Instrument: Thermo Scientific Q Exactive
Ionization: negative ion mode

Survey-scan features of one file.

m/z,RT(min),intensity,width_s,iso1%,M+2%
148.906,2.84,4.0e4,3,-,-
499.374,2.84,3.9e4,2,-,-
445.187,2.85,1.1e5,5,-,-
301.006,2.85,1.1e5,8,-,-
421.155,2.85,9.1e4,6,-,-
122.025,2.85,6.6e4,34,-,-
197.093,2.85,5.7e4,7,-,-
467.102,2.85,5.3e4,5,-,-
95.010,2.85,5.2e4,11,-,-
199.134,2.85,4.9e4,12,-,-
269.088,2.85,4.4e4,7,-,-
110.025,2.85,4.1e4,38,-,-
185.118,2.85,3.9e4,16,-,-
126.950,2.85,3.8e4,9,-,-
151.040,2.86,1.1e5,16,-,-
136.015,2.86,8.7e4,9,-,-
373.295,2.86,8.0e4,6,-,-
255.171,2.86,7.1e4,4,-,-
299.259,2.86,6.7e4,5,-,-
119.025,2.86,5.1e4,9,-,-
117.056,2.86,4.9e4,6,-,-
114.019,2.86,4.5e4,17,-,-
181.017,2.86,4.0e4,6,-,-
246.982,2.86,4.0e4,10,-,-
146.061,2.87,9.6e4,6,-,-
196.025,2.87,8.3e4,4,-,-
144.066,2.87,6.5e4,31,-,-
454.051,2.87,5.8e4,5,-,-
200.119,2.87,4.7e4,20,-,-
119.976,2.87,4.2e4,8,-,-
218.046,2.88,4.0e5,5,9,-
445.199,2.88,3.1e5,6,23,-
130.066,2.88,2.4e5,5,-,-
385.178,2.88,1.2e5,4,-,-
96.977,2.88,1.1e5,15,-,-
448.174,2.88,1.1e5,6,-,-
434.320,2.88,9.5e4,5,-,-
355.168,2.88,5.1e4,4,-,-
213.015,2.88,4.8e4,12,-,-
193.911,2.88,4.0e4,9,-,-
183.066,2.88,3.7e4,6,-,-
136.026,2.89,1.2e5,8,-,-
177.997,2.89,4.4e4,9,-,-
185.082,2.89,3.9e4,6,-,-
150.009,2.90,6.7e4,5,-,-
108.022,2.90,5.9e4,10,-,-
226.061,2.91,3.5e5,5,-,-
129.092,2.91,2.3e5,9,-,-
151.006,2.91,4.6e4,5,-,-
154.014,2.92,3.2e5,18,-,-
136.048,2.92,7.1e4,10,-,-
107.050,2.92,7.0e4,12,-,-
157.040,2.92,5.5e4,5,-,-
405.286,2.92,4.7e4,5,-,-
491.359,2.94,2.0e5,6,32,-
150.002,2.94,4.6e4,44,-,-
272.883,2.94,3.9e4,15,-,-
241.039,2.96,3.5e5,6,5,11
195.033,2.96,4.5e4,6,-,-
189.067,2.96,4.2e4,8,-,-
160.077,2.96,3.7e4,4,-,-
217.062,2.97,1.8e5,6,12,-
137.986,2.97,1.0e5,9,-,-
155.082,2.97,6.2e4,8,-,-
100.004,2.97,5.7e4,7,-,-
242.038,2.97,5.7e4,5,-,-
301.060,2.97,5.3e4,6,-,-
128.072,2.97,4.8e4,7,-,-
463.327,2.99,3.9e5,6,27,4
181.036,2.99,4.7e4,5,-,-
171.102,3.01,8.4e4,20,-,-
139.015,3.01,4.6e4,18,-,-
146.061,3.02,1.2e5,6,13,-
514.284,3.02,7.7e4,6,31,-
219.106,3.02,6.7e4,5,-,-
139.007,3.03,7.4e4,5,-,-
345.087,3.04,6.1e4,8,-,-
885.548,3.05,1.3e5,4,47,15
311.150,3.05,8.3e4,6,-,-
209.045,3.05,6.2e4,5,-,-
158.124,3.07,2.2e5,4,-,-
251.013,3.07,9.8e4,17,-,-
248.080,3.07,6.3e4,8,-,-
206.082,3.08,6.4e4,5,-,-
790.539,3.08,5.7e4,4,48,-
183.041,3.08,4.6e4,6,-,-
157.997,3.10,2.4e5,9,-,-
766.539,3.10,2.0e5,4,53,14
762.508,3.10,7.5e4,4,37,-
738.507,3.10,6.4e4,4,46,-
134.895,3.11,2.2e5,5,-,-
98.025,3.11,1.8e5,16,-,-
158.125,3.11,1.8e5,2,-,-
84.020,3.11,1.0e5,6,-,-
136.892,3.11,7.8e4,5,-,-
108.045,3.11,5.0e4,8,-,-
96.970,3.11,4.1e4,7,-,-
242.176,3.12,9.4e4,4,-,-
71.013,3.12,6.3e4,13,-,-
166.051,3.12,5.6e4,8,-,-
181.077,3.12,5.4e4,4,-,-
92.025,3.13,1.3e5,6,-,-
157.087,3.13,5.8e4,49,-,-
842.555,3.13,5.5e4,4,45,-
167.061,3.13,5.1e4,4,-,-
250.981,3.13,5.0e4,11,-,-
120.057,3.13,4.5e4,6,-,-
224.068,3.13,3.8e4,4,-,-
150.056,3.13,3.8e4,18,-,-
172.040,3.14,2.5e5,5,9,-
158.124,3.14,2.5e5,6,-,-
137.024,3.14,1.8e5,5,-,-
85.029,3.14,1.8e5,9,-,-
93.034,3.14,1.6e5,7,-,-
241.073,3.14,1.2e5,5,-,-
149.024,3.14,1.1e5,8,-,-
868.607,3.14,9.0e4,5,48,-
81.046,3.14,8.6e4,4,-,-
840.576,3.14,7.3e4,4,44,-
870.586,3.14,6.3e4,5,64,-
313.094,3.14,5.0e4,4,-,-
215.082,3.14,4.1e4,6,-,-
816.576,3.14,4.0e4,5,43,-
171.056,3.14,3.9e4,5,-,-
171.066,3.14,3.8e4,9,-,-
204.066,3.14,3.8e4,4,-,-
149.001,3.15,1.7e5,5,-,-
91.022,3.15,1.3e5,6,-,-
167.020,3.15,6.8e4,7,-,-
235.181,3.15,6.2e4,5,-,-
222.052,3.15,6.1e4,4,-,-
170.082,3.15,4.3e4,8,-,-
242.007,3.15,4.0e4,4,-,-
242.103,3.16,7.9e4,6,-,-
239.033,3.16,6.8e4,5,-,-
111.020,3.16,4.8e4,48,-,-
186.077,3.16,3.9e4,9,-,-
95.025,3.17,2.8e5,36,-,-
224.165,3.17,1.8e5,7,13,-
125.899,3.17,7.9e4,13,-,-
94.951,3.17,6.8e4,7,-,-
190.037,3.17,6.2e4,9,-,-
286.912,3.17,3.7e4,17,-,-
96.977,3.19,1.5e5,49,-,-
105.989,3.20,3.1e5,30,-,-
123.902,3.20,2.8e5,12,-,-
95.010,3.20,6.0e4,9,-,-
278.000,3.21,2.1e5,17,-,-
166.983,3.21,1.6e5,22,-,-
158.125,3.21,1.3e5,4,-,-
125.900,3.21,1.2e5,14,-,-
155.947,3.21,7.0e4,16,-,-
135.031,3.21,6.8e4,20,-,-
94.951,3.21,5.9e4,3,-,-
142.020,3.21,3.8e4,15,-,-
146.966,3.22,2.4e5,9,-,-
313.931,3.22,1.5e5,17,17,11
232.925,3.22,1.3e5,17,-,-
320.047,3.22,5.6e4,20,-,-
215.837,3.22,4.9e4,15,-,-
127.897,3.22,4.2e4,12,-,-
105.038,3.22,3.9e4,16,-,-
196.994,3.23,3.6e5,24,-,-
181.009,3.23,9.9e4,14,-,-
148.906,3.23,7.0e4,7,-,-
254.961,3.23,6.3e4,20,-,-
119.035,3.23,5.2e4,17,-,-
99.006,3.24,2.6e5,17,-,-
173.957,3.24,1.4e5,20,14,-
236.953,3.24,6.1e4,23,-,-
176.983,3.24,4.1e4,23,-,-
232.979,3.25,1.4e5,19,-,-
156.991,3.25,6.8e4,18,-,-
100.985,3.25,5.8e4,23,-,-
146.908,3.26,1.6e5,27,-,-
221.031,3.26,6.1e4,20,-,-
188.939,3.26,4.1e4,11,-,-
148.906,3.27,7.5e4,13,-,-
227.005,3.27,4.0e4,19,-,-
108.996,3.28,3.1e5,26,-,-
157.998,3.28,2.1e5,3,-,-
188.035,3.28,9.8e4,36,-,-
174.954,3.28,8.3e4,21,-,-
147.946,3.28,8.0e4,19,-,-
194.940,3.28,6.4e4,28,-,-
186.973,3.28,5.7e4,16,-,-
204.970,3.28,5.5e4,11,-,-
162.960,3.28,4.0e4,12,-,-
116.072,3.29,1.2e5,27,-,-
163.896,3.29,9.2e4,12,21,87
113.022,3.29,6.4e4,13,-,-
310.902,3.29,4.9e4,20,-,-
169.849,3.30,3.0e5,16,-,-
182.825,3.30,6.7e4,15,-,-
305.024,3.30,4.1e4,15,-,-
158.124,3.31,3.4e5,8,-,-
167.851,3.31,2.2e5,17,-,-
294.931,3.31,1.7e5,20,-,-
171.847,3.31,9.6e4,16,-,-
222.765,3.31,6.7e4,15,-,-
72.009,3.31,5.9e4,31,-,-
157.997,3.32,3.2e5,2,-,-
80.893,3.32,5.7e4,5,-,-
78.896,3.32,5.0e4,5,-,-
338.976,3.32,4.3e4,15,-,-
178.984,3.32,3.8e4,19,-,-
135.045,3.33,1.0e5,8,-,-
296.929,3.34,1.8e5,18,-,-
255.882,3.35,5.6e4,19,-,-
78.941,3.35,4.9e4,15,-,-
301.683,3.35,4.2e4,12,-,-
122.025,3.35,3.8e4,8,-,-
330.861,3.36,2.1e5,15,15,98
95.010,3.36,6.5e4,28,-,-
80.940,3.36,5.4e4,15,-,-
184.823,3.36,3.8e4,13,-,-
253.884,3.37,6.8e4,14,-,-
164.043,3.37,5.9e4,13,-,-
256.879,3.37,4.0e4,15,-,-
115.003,3.38,4.1e4,23,-,-
169.017,3.39,6.3e4,27,-,-
94.951,3.40,6.4e4,7,-,-
303.681,3.40,5.4e4,13,-,-
95.010,3.40,4.1e4,5,-,-
224.763,3.41,4.5e4,19,-,-
191.090,3.42,4.0e4,15,-,-
144.101,3.44,7.2e4,4,-,-
106.041,3.45,6.4e4,2,-,-
340.924,3.46,3.8e4,27,-,-
190.087,3.46,3.2e5,19,-,-
144.100,3.47,1.6e5,10,-,-
157.053,3.47,1.1e5,12,-,-
119.035,3.47,3.8e4,3,-,-
135.045,3.49,9.7e4,5,-,-
157.053,3.51,1.3e5,7,-,-
158.038,3.51,5.5e4,3,-,-
119.035,3.51,4.6e4,8,-,-
156.046,3.53,8.1e4,22,-,-
297.047,3.55,6.3e4,33,-,-
129.102,3.55,4.5e4,19,-,-
132.045,3.55,1.3e5,65,9,-
361.064,3.55,7.3e4,20,-,-
93.009,3.55,4.2e4,185,-,-
160.065,3.56,1.3e5,26,-,-
156.065,3.56,8.3e4,28,-,-
241.073,3.56,7.7e4,12,-,-
118.005,3.57,5.2e4,179,-,-
159.058,3.58,2.2e5,16,11,-
143.990,3.58,1.6e5,13,-,-
169.077,3.58,7.3e4,20,-,-
166.051,3.58,5.8e4,19,-,-
157.077,3.59,4.1e4,24,-,-
281.248,3.61,1.9e5,19,-,-
218.082,3.61,7.0e4,23,-,-
176.071,3.62,2.4e5,29,-,-
169.040,3.62,8.4e4,34,-,-
129.103,3.62,4.5e4,9,-,-
130.059,3.63,2.3e5,22,-,-
447.134,3.63,1.3e5,13,30,-
157.053,3.63,1.2e5,11,-,-
221.082,3.63,7.9e4,11,-,-
309.171,3.63,6.7e4,12,-,-
145.042,3.63,5.9e4,21,-,-
146.052,3.63,5.6e4,25,-,-
159.058,3.64,2.3e5,3,-,-
257.240,3.67,1.1e5,6,-,-
146.061,3.67,1.0e5,18,-,-
255.102,3.67,8.5e4,8,-,-
158.046,3.67,7.2e4,4,-,-
279.233,3.67,6.3e4,18,-,-
225.139,3.67,4.5e4,24,-,-
159.058,3.69,1.9e5,11,-,-
159.001,3.69,7.7e4,11,-,-
158.041,3.69,4.6e4,7,-,-
135.045,3.70,1.5e5,11,-,-
248.997,3.70,1.2e5,13,13,-
144.020,3.70,3.8e4,156,-,-
414.301,3.71,7.1e4,16,32,-
442.332,3.71,4.1e4,14,-,-
211.036,3.72,1.3e5,20,-,-
120.045,3.72,8.3e4,22,-,-
92.050,3.72,2.0e5,11,-,-
144.100,3.72,1.3e5,8,-,-
255.362,3.72,8.9e4,9,18,-
188.905,3.72,5.7e4,60,-,-
315.254,3.73,4.1e4,17,-,-
143.990,3.77,1.4e5,7,-,-
269.248,3.77,7.2e4,19,-,-
264.008,3.78,1.7e5,15,10,-
295.182,3.78,3.9e4,8,-,-
92.025,3.79,4.5e4,18,-,-
236.105,3.82,2.7e5,38,-,-
181.941,3.82,4.9e4,12,-,-
157.998,3.85,3.4e5,13,11,-
158.125,3.85,3.3e5,6,-,-
356.171,3.85,2.0e5,17,-,-
220.147,3.85,6.6e4,39,-,-
255.364,3.86,7.7e4,15,-,-
255.104,3.86,7.6e4,6,-,-
158.125,3.89,2.7e5,3,-,-
241.217,3.90,1.1e5,38,21,-
158.124,3.95,2.5e5,6,-,-
181.077,4.04,2.7e5,15,11,-
143.990,4.04,5.6e4,21,-,-
161.108,4.04,5.3e4,64,-,-
249.052,4.06,3.2e5,25,13,-
179.035,4.06,2.6e5,24,-,-
105.979,4.06,1.1e5,20,-,-
136.026,4.06,3.8e4,19,-,-
157.998,4.09,2.7e5,11,-,-
258.921,4.09,1.5e5,14,-,-
96.977,4.09,1.0e5,9,-,-
213.186,4.09,9.8e4,20,-,-
276.931,4.09,9.7e4,51,-,-
336.898,4.09,8.8e4,54,-,-
282.073,4.09,6.0e4,12,-,-
222.991,4.09,5.8e4,15,-,-
186.077,4.09,5.0e4,25,-,-
197.958,4.09,3.8e4,11,-,-
158.125,4.11,2.7e5,13,-,-
221.104,4.11,1.4e5,46,-,-
98.949,4.11,8.2e4,25,-,-
401.088,4.11,7.9e4,12,-,-
365.118,4.11,6.8e4,12,-,-
339.927,4.11,6.6e4,16,-,-
205.160,4.11,6.2e4,54,-,-
418.325,4.11,6.0e4,19,-,-
301.119,4.11,5.5e4,14,-,-
257.925,4.11,4.0e4,16,-,-
183.066,4.14,3.0e5,37,10,-
146.966,4.14,2.3e5,15,-,-
214.108,4.14,9.7e4,13,-,-
105.046,4.14,7.5e4,115,-,-
200.119,4.14,5.4e4,161,-,-
215.119,4.14,4.5e4,13,-,-
203.082,4.16,2.7e5,13,12,-
132.082,4.16,2.6e5,12,9,-
176.071,4.16,2.0e5,16,11,-
198.954,4.16,1.2e5,18,-,-
94.951,4.16,7.0e4,14,-,-
239.060,4.19,2.4e5,21,8,16
165.040,4.19,1.9e5,19,-,-
118.030,4.19,1.7e5,46,-,-
293.016,4.19,7.1e4,19,-,-
167.018,4.19,6.7e4,9,-,-
291.114,4.19,6.3e4,12,-,-
235.121,4.19,5.1e4,20,-,-
153.067,4.19,4.4e4,13,-,-
124.984,4.19,4.1e4,13,-,-
185.154,4.21,2.4e5,13,-,-
221.155,4.21,2.1e5,38,-,-
297.243,4.21,1.9e5,16,17,-
151.040,4.21,1.6e5,21,-,-
147.012,4.21,1.4e5,19,-,-
249.088,4.21,1.2e5,9,-,-
143.061,4.21,1.2e5,16,-,-
512.268,4.21,1.2e5,10,21,-
107.050,4.21,1.1e5,24,-,-
108.022,4.21,9.8e4,20,-,-
313.079,4.21,9.8e4,18,-,-
287.104,4.21,9.7e4,7,-,-
205.062,4.21,9.7e4,13,-,-
196.025,4.21,9.3e4,17,-,-
201.103,4.21,9.1e4,7,-,-
352.213,4.21,8.4e4,17,-,-
331.267,4.21,8.3e4,15,-,-
166.014,4.21,7.1e4,20,-,-
178.014,4.21,6.1e4,20,-,-
328.109,4.21,5.0e4,12,-,-
149.969,4.21,4.7e4,17,-,-
209.067,4.21,4.6e4,9,-,-
213.015,4.21,4.5e4,21,-,-
309.171,4.21,4.4e4,21,-,-
327.181,4.21,4.4e4,20,-,-
253.087,4.21,4.3e4,6,-,-
295.183,4.21,4.1e4,14,-,-
120.057,4.21,3.9e4,110,-,-
149.009,4.21,3.8e4,19,-,-
269.212,4.24,3.3e5,9,19,-
181.017,4.24,2.2e5,19,-,-
135.945,4.24,1.7e5,13,-,-
191.979,4.24,1.3e5,10,-,-
391.289,4.24,1.0e5,16,-,-
108.045,4.24,1.0e5,14,-,-
137.986,4.24,1.0e5,21,-,-
312.908,4.24,9.6e4,10,-,-
253.144,4.24,9.4e4,9,-,-
84.009,4.24,8.6e4,12,-,-
167.035,4.24,8.6e4,28,-,-
152.046,4.24,8.4e4,25,-,-
289.102,4.24,8.0e4,7,-,-
174.128,4.24,7.9e4,6,-,-
190.134,4.24,7.6e4,6,-,-
187.107,4.24,7.3e4,201,-,-
191.108,4.24,7.2e4,53,-,-
113.024,4.24,7.0e4,14,-,-
209.154,4.24,6.8e4,10,-,-
241.038,4.24,6.6e4,7,-,-
88.004,4.24,6.5e4,19,-,-
180.030,4.24,6.5e4,14,-,-
